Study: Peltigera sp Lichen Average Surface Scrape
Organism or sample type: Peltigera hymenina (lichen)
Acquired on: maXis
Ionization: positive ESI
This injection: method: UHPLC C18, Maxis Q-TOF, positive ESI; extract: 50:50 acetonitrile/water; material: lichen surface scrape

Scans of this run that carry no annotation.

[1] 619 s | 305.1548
strong (>30%): 305.1559
medium (5-30%): 154.9179 164.0586 168.0854 211.0499 215.9852 235.9082 239.2212 243.9356 244.9988 246.0072 253.8734 255.9388 263.8954 280.2266 286.2121 287.2096 288.1886 290.7350 295.1157 303.1190 303.3751

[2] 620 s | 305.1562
strong (>30%): 305.1548
medium (5-30%): 88.8781 138.0624 146.0800 207.0585 209.0480 217.0218 219.1733 232.8458 242.0306 257.8847 260.9236 260.9814 264.9091 268.9738 272.1002 274.8814 280.8866 291.1083 299.9286 300.0423 303.1635

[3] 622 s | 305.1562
strong (>30%): 305.1571
medium (5-30%): 111.1125 201.1021 209.0998 218.2697 219.1734 236.9394 243.0412 245.0778 246.8914 247.1010 258.1597 263.1919 263.8704 267.0222 268.9935 274.9706 280.9567 281.9137 290.0092 290.2508 303.1299

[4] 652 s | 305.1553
strong (>30%): 305.1567
medium (5-30%): 136.0724 141.0365 206.0887 225.9009 243.8018 246.8974 248.0308 257.9996 263.7344 278.9651 288.2289 290.0463 303.2708
weak (<5%): 137.0609 151.0162 151.8587 221.1104 261.9049 263.8831 279.0781 303.2188

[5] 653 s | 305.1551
strong (>30%): 305.1565
medium (5-30%): 106.9930 121.0929 128.9521 134.9740 157.1177 166.2016 188.9431 190.8740 224.0618 230.8605 235.1289 237.8723 241.1981 244.9963 250.2548 263.0049 263.1204 263.9023 278.0680 302.9171 303.0230

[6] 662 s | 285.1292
strong (>30%): 285.1323
medium (5-30%): 113.0616 125.0920 159.1402 183.9106 185.1191 192.9283 195.1188 204.9446 213.0733 214.0735 217.1010 228.8663 236.7740 237.1539 249.0194 267.1133 268.0249 283.1605 283.2176
weak (<5%): 174.9966

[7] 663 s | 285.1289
strong (>30%): 285.1310
medium (5-30%): 64.9650 85.9917 135.9426 144.8175 157.0133 159.8642 165.2155 183.0211 199.1369 201.0034 215.2079 217.0982 222.0765 244.0103 244.8598 244.9221 270.1602 273.1388 283.1144 283.1765 283.2567

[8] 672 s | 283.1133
strong (>30%): 211.0587 283.1147
medium (5-30%): 129.0766 129.1150 130.9989 131.0901 138.9986 166.9055 167.1139 167.1731 177.1167 195.1740 202.0768 202.7876 211.0035 214.9225 225.1477 243.2303 243.9323 251.1532 259.2575 262.9528

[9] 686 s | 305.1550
strong (>30%): 305.1565
medium (5-30%): 242.2717 243.9195 245.8849 259.8889 261.1289 261.8627 263.9118 281.9097 283.1689
weak (<5%): 60.8981 150.0319 156.8882 189.0360 195.0930 226.8739 235.9199 245.9067 262.8653 267.0152 285.1013 294.1823

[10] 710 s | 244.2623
strong (>30%): 242.2847 244.2623
medium (5-30%): 69.8966 189.1306 190.0064 192.1385 203.0458 205.9689
weak (<5%): 130.1576 132.0788 167.1217 176.9838 196.9242 199.9916 200.0225 202.9862 204.9644 210.1430 216.2427 226.2536 228.1322 240.2505

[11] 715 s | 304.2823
strong (>30%): 256.2626 304.2828
medium (5-30%): 119.1386 162.8981 174.9428 174.9981 199.8282 209.8833 219.8928 227.8826 244.9219 245.0776 247.2385 255.2863 257.2554 268.0867 279.1646 284.0140 286.0133 302.2424

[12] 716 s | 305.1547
strong (>30%): 305.1554
medium (5-30%): 256.2607 257.2575 280.8696 286.2651
weak (<5%): 113.0593 124.9761 127.8831 162.9082 163.1064 190.8796 203.1675 203.9171 209.0622 227.2220 245.8983 251.1058 258.7354 260.7208 273.6978 286.2016 288.2930

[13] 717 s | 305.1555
strong (>30%): 305.1580
medium (5-30%): 303.2339
weak (<5%): 83.0911 116.0523 128.0115 157.0829 163.0099 172.8902 214.8545 215.0004 222.9432 229.1854 234.9856 241.9841 243.0379 263.8986 263.9647 264.9259 268.8105 268.8791 286.2813 303.1743

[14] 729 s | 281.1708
strong (>30%): 281.1713
medium (5-30%): 97.0961 122.9707 133.0870 147.0486 149.0197 169.9898 171.0664 177.1156 184.9133 189.0391 193.0527 197.8777 202.9039 207.1071 212.0717 216.7638 233.0718 243.1435 259.1263 279.1569 279.1858

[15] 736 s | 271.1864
strong (>30%): 271.1874
medium (5-30%): 69.0721 115.0509 127.1103 128.9547 143.1553 143.8348 158.9578 168.9252 171.1493 179.0392 184.0215 185.1599 190.1382 190.8689 195.1186 237.9429 240.7877 247.9090 247.9622 253.1319 269.2092

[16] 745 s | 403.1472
strong (>30%): 403.1488
medium (5-30%): 133.0872 159.0876 162.1346 165.0902 173.0449 202.9636 211.0934 214.1668 222.0380 316.8969 319.0156 350.7596 357.4222 364.3907 366.1899 369.2968 389.1981 391.4669 400.3083 400.3495 401.1782

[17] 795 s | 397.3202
strong (>30%): 397.3226
medium (5-30%): 119.0473 158.0297 245.7290 315.1626 322.8837 377.7469 379.3070 388.0007 395.2589
weak (<5%): 186.0733 219.0729 226.2659 269.8066 297.7229 330.0362 355.1075 362.3451 365.2872 380.3150 392.8970 395.2034

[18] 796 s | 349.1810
strong (>30%): 349.1828
medium (5-30%): 211.9874 237.8959 246.8722 252.8338 255.0635 263.1656 272.0178 274.9694 281.9120 285.8682 287.0574 301.0667
weak (<5%): 95.0885 164.8010 173.0707 233.2162 239.1623 307.2508 325.8049 333.0622 347.1709

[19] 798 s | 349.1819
strong (>30%): 349.1836
medium (5-30%): 146.1279 165.0541 190.0170 255.0412 301.2498 303.1735 303.2393

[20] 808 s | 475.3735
strong (>30%): 249.1830
medium (5-30%): 92.9504 149.0587 170.0938 174.1331 250.1864 372.0249 421.3620 435.9612 461.4263 473.3023
weak (<5%): 188.9215 197.9030 210.2007 226.1345 249.0289 274.1858 287.0949 321.3374 335.2572 359.2720 475.3700

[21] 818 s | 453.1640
strong (>30%): 239.1629 453.1673
medium (5-30%): 179.1509 180.1726 221.1342 237.1447 240.1665 280.2555 293.2891 312.2592 313.1204 361.2097 363.1301 371.0656 383.3342 392.8619 397.0744 417.3228 435.3628 435.3918 444.4084 449.1370

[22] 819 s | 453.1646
strong (>30%): 239.1607 453.1653
medium (5-30%): 123.1384 135.0874 139.1049 209.1917 218.1902 235.1199 240.1657 257.1754 275.0892 298.0115 311.2541 361.1755 364.3370 367.2757 397.7050 399.2148 429.4484 445.3485 451.3716 451.4427

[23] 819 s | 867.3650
strong (>30%): 453.1665 454.1681
medium (5-30%): 455.1714
weak (<5%): 437.1709 453.0595

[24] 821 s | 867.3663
strong (>30%): 453.1652 454.1661
medium (5-30%): 455.1661
weak (<5%): 224.9745 426.7963 448.9554 456.1625

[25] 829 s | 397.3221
strong (>30%): 397.3224
medium (5-30%): 120.9112 121.9244 123.1229 131.8659 142.9789 157.0512 171.0266 173.0249 183.8159 204.0251 214.0528 219.0847 231.9656 240.8984 243.9104 328.2380 336.2298 363.3421 379.3109 381.3024 395.1489

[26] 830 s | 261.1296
strong (>30%): 261.1308
weak (<5%): 73.9780 137.0169 153.1221 163.8725 164.1452 169.0052 175.1087 186.0192 205.1897 220.8767 222.1624 225.8771 232.9794 246.0320 253.7464 254.9589 259.1068 259.1583

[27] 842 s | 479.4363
strong (>30%): 337.2736 461.4253 479.4376
medium (5-30%): 249.9183 304.8882 321.3251 322.3282 338.2784 351.3783 382.8784 406.3703 421.3582 422.3636 423.3846 440.3311 462.4267 463.4306 464.2484 477.4198
weak (<5%): 124.1210 140.8924 415.1057

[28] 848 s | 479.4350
strong (>30%): 461.4244 479.4401
medium (5-30%): 115.0575 125.1053 134.1638 147.1186 153.0778 259.1616 293.1597 321.3219 321.3838 322.3217 330.6516 337.2791 338.2735 421.3621 422.3653 435.0515 452.3696 462.4296 477.2724 477.4255

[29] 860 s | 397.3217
strong (>30%): 397.3237
medium (5-30%): 394.2122
weak (<5%): 117.0450 144.9947 147.0028 155.0987 171.1049 188.9214 238.8026 258.9053 295.1771 299.1638 302.3082 334.2260 340.7635 345.0498 352.2968 353.0409 354.0922 368.6733 380.3272 381.3922

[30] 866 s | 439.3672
strong (>30%): 421.3589 439.3672
medium (5-30%): 127.0943 186.1059 230.9029 255.1398 265.0352 275.1286 315.0424 321.3191 333.1639 381.3334 383.3050 385.3015 396.3406 419.0480 422.3581 423.3645 428.5000 434.1297 437.2376 437.4023

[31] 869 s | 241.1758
strong (>30%): 241.1755
medium (5-30%): 60.9992 108.8437 123.0458 134.9003 137.0657 137.1332 143.9684 160.1436 170.9670 173.0773 200.0985 220.1232 221.1122 222.9939 236.8874 239.1564
weak (<5%): 98.8970 133.0894 156.9858 164.9879 211.1193

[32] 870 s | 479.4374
strong (>30%): 321.3256 461.4273 462.4314 479.4385
medium (5-30%): 103.0547 125.1071 126.1113 159.0171 177.1399 225.1514 257.2585 294.9171 319.3103 322.3348 392.8854 406.2645 413.7766 421.3611 423.3559 447.2365 463.4225 477.4097

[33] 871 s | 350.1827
strong (>30%): 91.0508 203.8064 213.8405 244.8191 251.1564 252.2047 288.8679 315.2547 321.9369 324.9077 331.1112 331.2742 342.6913 347.1825 347.9246 350.1799

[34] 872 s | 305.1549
strong (>30%): 303.1424 305.1567
medium (5-30%): 150.8939 270.2188
weak (<5%): 55.0195 63.0130 84.0500 158.1199 164.1554 187.9405 203.2413 205.8087 217.0920 238.9040 239.1656 241.1488 243.0410 265.1585 281.9147 285.1790 295.7209 298.9159

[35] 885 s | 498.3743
strong (>30%): 236.1501 498.3758
medium (5-30%): 113.0572 123.0964 137.1307 144.0996 162.1115 163.1445 177.1106 226.1462 230.1444 269.1989 300.1420 313.2712 314.2763 320.3138 382.2668 415.1824 481.3940 482.3770 496.3637 496.4489

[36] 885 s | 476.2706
strong (>30%): 321.3280 461.4248
medium (5-30%): 130.9943 154.0543 173.0786 209.1111 272.0769 338.2730 384.2111 405.3673 421.3656 421.4471 422.3681 423.3764 428.2117 432.8245 433.2284 462.4184 473.4012 474.2070 474.3111 476.2721

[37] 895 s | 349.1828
strong (>30%): 349.1809
medium (5-30%): 102.1010 111.1269 149.0219 236.2745 270.0842 289.1581 289.9136 290.1746 328.2340 330.4011 333.2835 335.2885 347.1744 347.2078

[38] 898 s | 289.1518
strong (>30%): 289.1545
medium (5-30%): 120.0921 165.0876 171.1701 174.1803 177.0312 219.0880 225.1330 232.9310 233.0896 233.1376 234.0958 249.8827 251.1093 267.9663 272.2579
weak (<5%): 162.0179 207.8813 260.9787 287.1578 287.1961

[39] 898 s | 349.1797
strong (>30%): 349.1841
medium (5-30%): 159.1352 170.0029 230.0783 251.1566 265.1490 265.8755 289.1534 290.1580 347.2273
weak (<5%): 179.9884 193.1966 253.2902 288.9426 299.9563 307.1677

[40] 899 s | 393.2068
strong (>30%): 393.2087
medium (5-30%): 149.0269 213.8607 233.9037 234.1351 238.9163 245.2395 249.1479 287.2632 313.0814 324.2693 333.0515 335.1615 346.8931 351.2699 375.3023 376.2939 387.6833 391.1395 391.2261 391.2841 391.3805

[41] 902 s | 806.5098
strong (>30%): 806.5114
medium (5-30%): 109.0968 146.9796 184.0775 224.1628 293.1758 356.9056 363.2467 394.8120 434.3406 440.1421 530.7687 541.3627 554.7817 565.1193 726.8192 729.3487 762.9283 764.9307 778.5035 783.4210 804.6876

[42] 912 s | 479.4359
strong (>30%): 461.4242 479.4379
medium (5-30%): 321.3251 421.3585 422.3611 462.4257 463.4312 477.4145
weak (<5%): 69.0934 103.0605 125.1052 225.1398 322.2577 322.3352 360.8365 364.3325 396.7959 412.9463 420.9238 423.3661 425.3583 459.4084

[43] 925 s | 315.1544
strong (>30%): 315.1573
medium (5-30%): 115.0959 173.0029 189.0170 207.1530 225.0314 230.9831 239.2427 247.0383 273.1485 275.1158 282.2057 305.0691 313.1803 313.2356

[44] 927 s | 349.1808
strong (>30%): 349.1823
weak (<5%): 122.0516 139.1144 151.1116 156.9408 172.1295 240.0313 248.1187 251.1942 252.8119 258.7675 264.1613 280.8098 282.0886 289.1488 291.1694 300.2388 330.0365 338.8885 347.2481

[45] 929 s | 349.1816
strong (>30%): 349.1841
medium (5-30%): 90.9767 164.1579 281.2801 308.3417 315.0213
weak (<5%): 158.9744 176.9703 229.0859 247.9461 260.1074 285.2125 306.3111 315.3641 320.2330

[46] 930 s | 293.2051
strong (>30%): 149.0223
medium (5-30%): 84.0555 105.0687 121.0317 131.0809 150.0275 151.0308 156.9931 158.0522 158.9694 171.9728 177.1160 186.9894 188.8721 199.1057 220.1289 229.9548 250.2109 291.1912 291.2253 293.2052
weak (<5%): 217.1829

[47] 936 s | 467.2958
strong (>30%): 467.2943
medium (5-30%): 133.1076 171.1178 299.0052 333.8182 359.0414 383.3027 406.8181 414.7486 465.2631 465.3621 465.4227
weak (<5%): 222.8480 236.1463 265.1648 279.6934 418.1888 423.3247 425.2844 425.3747 425.9742 464.7886

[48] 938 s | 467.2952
strong (>30%): 467.2956
medium (5-30%): 119.0885 187.9049 189.0580 205.0497 207.0238 244.1062 291.0773 307.3010 343.9964 346.9522 368.9021 374.0885 379.8191 382.6754 407.3600 425.1446 449.4189 463.4506 465.3068 465.3488 465.4021

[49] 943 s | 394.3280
strong (>30%): 394.3285
medium (5-30%): 112.0859 122.0609 136.0794 152.0894 157.1080 171.1096 184.2103 205.0728 242.8115 257.7664 265.2007 302.9626 305.7716 307.1339 315.8346 319.7765 321.3195 340.0364 346.7933 379.9166 392.3195

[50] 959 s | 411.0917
strong (>30%): 411.0930
weak (<5%): 107.0877 133.0845 164.9850 171.1385 177.1688 182.9426 204.9870 206.1741 214.0527 286.2620 297.6987 300.3143 319.2001 342.2452 376.2781 381.2400 385.9176 394.3186 396.0988 401.8034 409.2703

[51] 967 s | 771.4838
strong (>30%): 771.4867
medium (5-30%): 493.2746 510.4880 595.0575
weak (<5%): 90.9784 185.0671 233.0365 239.1526 253.8756 301.1403 313.2850 436.8744 484.1699 496.3352 552.9406 571.2770 618.7236 707.4401 723.7905 737.1847 740.1815 766.2410

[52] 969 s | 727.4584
strong (>30%): 727.4589
medium (5-30%): 143.9607 159.9592 172.0690 184.8857 210.0903 217.1061 276.2682 291.2466 293.1688 301.1419 400.7342 431.1151 451.3822 471.0300 477.2142 513.0137 591.3539 641.3482 662.7642 682.2478 704.4732

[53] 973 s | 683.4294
strong (>30%): 683.4335
weak (<5%): 109.1010 135.1196 155.0637 212.1988 226.9500 271.1483 281.1662 283.0952 283.2238 327.0920 371.1032 377.2206 407.2428 423.3078 492.9379 538.3387 636.7605 641.2382 678.4279 679.5481 681.3081

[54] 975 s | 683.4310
strong (>30%): 683.4334
weak (<5%): 105.0951 109.1032 117.9596 158.9667 159.1801 180.1296 199.0858 215.0876 226.9553 236.9482 259.9178 331.1904 385.8863 461.4217 474.2934 476.2807 504.7579 599.4116 612.7388 623.3621 681.4174

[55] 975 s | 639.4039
strong (>30%): 639.4078
medium (5-30%): 113.0635 155.0737 211.7700 217.0888 220.9444 231.1750 273.0296 351.1539 354.1964 448.6681 513.2688 559.8049 563.1911 625.4061
weak (<5%): 163.1113 232.0898 236.2379 247.8989 392.0844 392.2066 637.5545

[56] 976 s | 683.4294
strong (>30%): 683.4315
medium (5-30%): 90.9786
weak (<5%): 146.0918 152.1408 226.9520 276.2721 377.3175 379.9161 409.1174 416.6516 508.4939 532.1735 535.2772 573.4256 592.6917 610.7159 635.7023 638.6659 643.6703 661.4853 668.0948 681.6152

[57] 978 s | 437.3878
strong (>30%): 437.3913
medium (5-30%): 95.0825 140.9582 169.0410 183.2171 251.7744 288.9146 304.7242 310.2138 315.1833 327.2539 330.8389 354.1774 357.3528 371.1567 376.2155 381.6983 388.1765 416.3140 420.3657 421.3575 435.0586

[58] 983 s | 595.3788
strong (>30%): 595.3798
weak (<5%): 73.0648 110.1013 173.0812 200.1010 228.1359 246.1046 259.1099 300.9838 303.1354 337.2670 358.3590 373.0960 399.1309 409.1335 452.2927 535.2265 539.4526 558.5626 578.6945 582.0364 592.4583

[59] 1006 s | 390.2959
strong (>30%): 329.2356 390.2923
medium (5-30%): 177.0680 183.8967 184.8913 235.1530 265.0349 291.2401 301.2011 333.1963 349.1687 372.2926 382.3520 386.3514 387.3301 388.3335

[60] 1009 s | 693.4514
strong (>30%): 693.4567
medium (5-30%): 211.0897 228.1255 250.1191 251.1305 255.0599 327.2862 330.2526 333.1743 409.1892 410.7407 413.2304 414.9302 437.2232 496.1908 505.3379 506.3505 551.9397 566.0375 573.1769 676.4589 691.6535

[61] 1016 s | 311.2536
strong (>30%): 309.2039 311.2558
medium (5-30%): 74.9017 92.0658 111.1185 129.0877 133.0271 179.1719 181.8432 200.2558 219.8335 236.0330 238.9991 242.9134 255.1365 255.2064 265.1905 273.8095 291.0739 291.3116 295.2278 309.1324

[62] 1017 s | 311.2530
strong (>30%): 309.2030 311.2545
medium (5-30%): 103.0806 151.9859 165.0563 179.2169 211.1445 213.1157 230.8540 232.8602 257.2865 261.2314 269.2844 272.0237 273.8750 288.9110 295.1726 299.2007 309.0473 309.1306
weak (<5%): 228.2035 243.1520

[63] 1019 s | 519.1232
strong (>30%): 173.0227 187.0364 517.3694
medium (5-30%): 48.9546 127.0942 150.9842 174.0355 189.0402 189.1619 191.0362 193.0745 205.0468 225.0310 286.9931 308.8204 337.0710 355.0785 370.0573 468.8002 479.3609 517.0481 517.4510
